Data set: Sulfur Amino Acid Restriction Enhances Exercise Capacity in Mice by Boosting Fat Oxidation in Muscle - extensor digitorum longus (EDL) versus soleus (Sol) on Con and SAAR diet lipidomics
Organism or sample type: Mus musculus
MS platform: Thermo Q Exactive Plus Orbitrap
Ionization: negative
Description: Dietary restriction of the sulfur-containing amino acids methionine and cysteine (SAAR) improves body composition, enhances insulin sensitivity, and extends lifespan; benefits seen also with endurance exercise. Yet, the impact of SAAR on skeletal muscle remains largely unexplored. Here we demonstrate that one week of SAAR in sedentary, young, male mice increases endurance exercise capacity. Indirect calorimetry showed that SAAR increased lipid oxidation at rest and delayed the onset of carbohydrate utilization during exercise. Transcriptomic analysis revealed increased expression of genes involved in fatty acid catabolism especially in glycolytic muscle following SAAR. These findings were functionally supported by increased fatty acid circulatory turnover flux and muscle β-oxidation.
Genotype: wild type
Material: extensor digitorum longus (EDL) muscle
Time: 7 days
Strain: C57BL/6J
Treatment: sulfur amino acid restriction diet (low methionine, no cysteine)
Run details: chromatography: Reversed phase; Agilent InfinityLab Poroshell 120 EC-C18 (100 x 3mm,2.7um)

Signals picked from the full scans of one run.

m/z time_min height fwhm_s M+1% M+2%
827.549 10.11 5.6e4 8 - -
829.668 10.11 2.8e4 10 - -
223.020 10.11 2.8e4 13 - -
423.222 10.11 1.8e4 41 - -
247.170 10.11 1.7e4 10 - -
875.484 10.13 8.0e4 7 75 103
864.442 10.13 7.7e4 10 39 -
831.644 10.13 7.5e4 10 - -
804.617 10.13 5.8e4 13 - -
773.605 10.13 5.6e4 8 - -
865.631 10.13 5.2e4 7 - -
825.614 10.13 5.1e4 7 - -
820.556 10.13 5.1e4 13 - -
871.486 10.13 4.6e4 11 - -
734.928 10.16 9.7e4 14 - -
953.829 10.16 9.3e4 13 61 -
473.282 10.16 9.2e4 21 - -
835.505 10.16 8.9e4 27 75 62
793.539 10.16 6.5e4 11 - -
941.830 10.16 5.3e4 6 - -
816.611 10.16 5.3e4 10 - -
327.217 10.16 3.9e4 11 - -
525.452 10.16 1.8e4 10 - -
235.170 10.16 1.7e4 20 - -
863.447 10.18 8.5e4 18 - -
818.543 10.18 7.3e4 15 - -
822.603 10.18 7.2e4 14 - -
335.221 10.18 6.4e4 11 - -
874.485 10.18 5.5e4 18 - -
913.461 10.18 3.7e4 14 - -
830.634 10.18 3.4e4 10 - -
784.559 10.18 2.9e4 13 - -
415.233 10.18 2.1e4 16 - -
851.501 10.20 4.2e4 14 - -
824.622 10.20 3.8e4 14 - -
796.588 10.20 3.6e4 14 - -
423.112 10.20 3.5e4 47 - -
264.160 10.20 3.5e4 24 - -
799.529 10.20 3.2e4 24 - -
257.984 10.20 1.4e4 13 - -
499.364 10.23 4.3e4 8 - -
852.505 10.23 3.8e4 13 58 -
489.250 10.23 3.7e4 61 - -
325.275 10.23 3.1e4 30 - -
804.638 10.23 3.0e4 10 - -
553.875 10.23 2.8e4 7 - -
858.794 10.23 2.8e4 13 - -
343.177 10.25 3.0e4 10 - -
587.266 10.25 2.8e4 53 - -
235.134 10.25 2.6e4 109 - -
401.302 10.25 2.5e4 40 - -
701.334 10.25 2.3e4 44 - -
243.197 10.25 2.3e4 43 - -
250.054 10.25 2.1e4 14 - -
267.124 10.25 2.0e4 26 - -
641.427 10.27 3.9e4 18 - -
270.252 10.27 2.7e4 26 - -
232.925 10.27 2.3e4 11 - -
285.126 10.27 2.0e4 46 - -
388.030 10.27 1.8e4 26 - -
231.124 10.27 1.8e4 16 - -
341.966 10.30 2.7e4 61 - -
323.189 10.30 2.1e4 31 - -
514.325 10.30 2.0e4 39 - -
383.168 10.30 1.8e4 14 - -
381.231 10.30 1.7e4 10 - -
453.395 10.32 6.7e4 11 - -
749.562 10.32 5.1e4 11 48 -
323.221 10.32 4.5e4 11 - -
253.827 10.32 3.1e4 57 - -
741.620 10.32 2.7e4 13 - -
665.356 10.32 1.9e4 14 - -
286.000 10.32 1.6e4 11 - -
327.254 10.34 4.9e4 24 - -
265.849 10.34 3.2e4 44 - -
492.319 10.34 3.2e4 14 - -
386.328 10.34 3.0e4 7 - -
267.144 10.34 2.9e4 43 - -
479.255 10.34 2.2e4 40 - -
313.129 10.34 2.0e4 16 - -
704.963 10.34 1.9e4 16 - -
299.223 10.34 1.7e4 14 - -
403.197 10.34 1.6e4 36 - -
489.344 10.37 8.1e4 13 32 -
776.580 10.37 5.5e4 10 44 -
491.317 10.37 4.7e4 27 - -
256.822 10.37 3.2e4 110 - -
437.208 10.37 2.7e4 37 - -
552.341 10.37 2.5e4 16 - -
413.155 10.37 2.2e4 40 - -
498.171 10.37 2.1e4 30 - -
311.259 10.37 1.9e4 11 - -
287.150 10.37 1.8e4 29 - -
309.207 10.37 1.8e4 6 - -
756.651 10.37 1.7e4 9 - -
289.129 10.37 1.6e4 9 - -
461.239 10.37 1.5e4 13 - -
857.570 10.39 6.0e4 7 61 -
397.332 10.39 3.2e4 11 - -
299.866 10.39 2.8e4 41 - -
237.077 10.39 2.2e4 33 - -
675.990 10.39 2.0e4 33 - -
551.032 10.39 2.0e4 36 - -
650.950 10.39 1.8e4 16 - -
290.969 10.39 1.6e4 10 - -
493.426 10.42 2.8e4 17 - -
427.306 10.42 2.5e4 64 - -
721.587 10.42 2.0e4 13 - -
215.165 10.42 2.0e4 27 - -
459.327 10.42 2.0e4 17 - -
229.970 10.42 1.8e4 50 - -
220.845 10.42 1.8e4 14 - -
281.140 10.42 1.6e4 9 - -
223.098 10.42 1.6e4 11 - -
311.296 10.42 1.5e4 16 - -
551.338 10.44 6.5e4 16 - -
201.904 10.44 2.8e4 43 - -
221.082 10.44 1.8e4 14 - -
237.150 10.44 1.5e4 26 - -
773.641 10.46 9.7e4 19 66 -
361.236 10.46 6.0e4 11 - -
749.597 10.46 5.1e4 13 44 -
777.622 10.46 3.9e4 19 - -
269.176 10.46 2.6e4 109 - -
308.260 10.46 2.1e4 7 - -
263.165 10.46 2.0e4 16 - -
554.313 10.46 2.0e4 10 - -
527.255 10.46 1.7e4 26 - -
341.270 10.49 9.4e4 20 - -
854.519 10.49 3.3e4 33 59 -
759.955 10.49 2.4e4 62 - -
761.392 10.49 2.3e4 39 - -
206.906 10.49 2.0e4 33 - -
503.230 10.49 1.6e4 10 - -
554.284 10.49 1.4e4 21 - -
240.059 10.51 2.4e4 9 - -
250.054 10.51 1.9e4 27 - -
412.162 10.51 1.9e4 16 - -
285.271 10.51 1.9e4 27 - -
286.211 10.51 1.4e4 14 - -
729.179 10.53 8.2e4 9 - -
730.180 10.53 6.5e4 9 58 30
790.176 10.53 5.9e4 9 60 54
339.233 10.53 5.3e4 10 - -
314.078 10.53 4.5e4 9 - -
387.097 10.53 4.5e4 7 - -
225.025 10.53 4.4e4 10 - -
315.075 10.53 3.7e4 7 - -
743.192 10.53 3.3e4 9 - -
212.911 10.53 2.3e4 199 - -
203.905 10.53 2.0e4 33 - -
928.555 10.53 2.0e4 10 - -
285.171 10.53 2.0e4 17 - -
373.011 10.53 1.8e4 29 - -
327.191 10.53 1.7e4 27 - -
224.028 10.56 5.7e4 9 - -
342.273 10.56 2.1e4 17 - -
453.205 10.56 2.0e4 46 - -
343.213 10.56 1.7e4 17 - -
648.954 10.56 1.3e4 30 - -
437.400 10.58 4.3e4 10 - -
419.203 10.58 3.3e4 7 - -
289.033 10.58 2.7e4 36 - -
373.045 10.58 2.4e4 19 - -
753.576 10.58 2.4e4 33 - -
618.450 10.58 2.0e4 10 - -
310.177 10.58 1.9e4 14 - -
821.658 10.58 1.7e4 26 - -
417.206 10.61 7.4e4 9 - -
669.459 10.61 4.8e4 10 - -
353.306 10.61 3.1e4 51 - -
427.234 10.61 2.7e4 11 - -
220.147 10.61 2.2e4 31 - -
302.939 10.61 1.7e4 17 - -
343.176 10.61 1.7e4 14 - -
353.270 10.61 1.7e4 10 - -
403.264 10.63 4.5e4 17 - -
415.322 10.63 4.5e4 11 - -
449.254 10.63 3.1e4 7 - -
315.233 10.63 2.7e4 22 - -
467.411 10.63 2.3e4 16 - -
367.285 10.63 1.7e4 26 - -
581.479 10.63 1.5e4 11 - -
395.244 10.65 4.1e4 17 - -
867.652 10.65 4.0e4 14 - -
289.129 10.65 2.2e4 34 - -
215.010 10.65 2.0e4 27 - -
837.627 10.65 1.9e4 17 - -
463.234 10.65 1.9e4 32 - -
231.124 10.65 1.8e4 13 - -
415.197 10.65 1.6e4 10 - -
615.475 10.65 1.5e4 10 - -
766.613 10.68 1.1e5 14 27 -
869.660 10.68 2.3e4 7 - -
734.940 10.68 2.1e4 51 - -
707.959 10.68 2.0e4 34 - -
209.118 10.68 1.7e4 20 - -
793.540 10.68 1.6e4 14 - -
655.124 10.70 8.4e4 9 53 44
705.962 10.70 3.0e4 94 - -
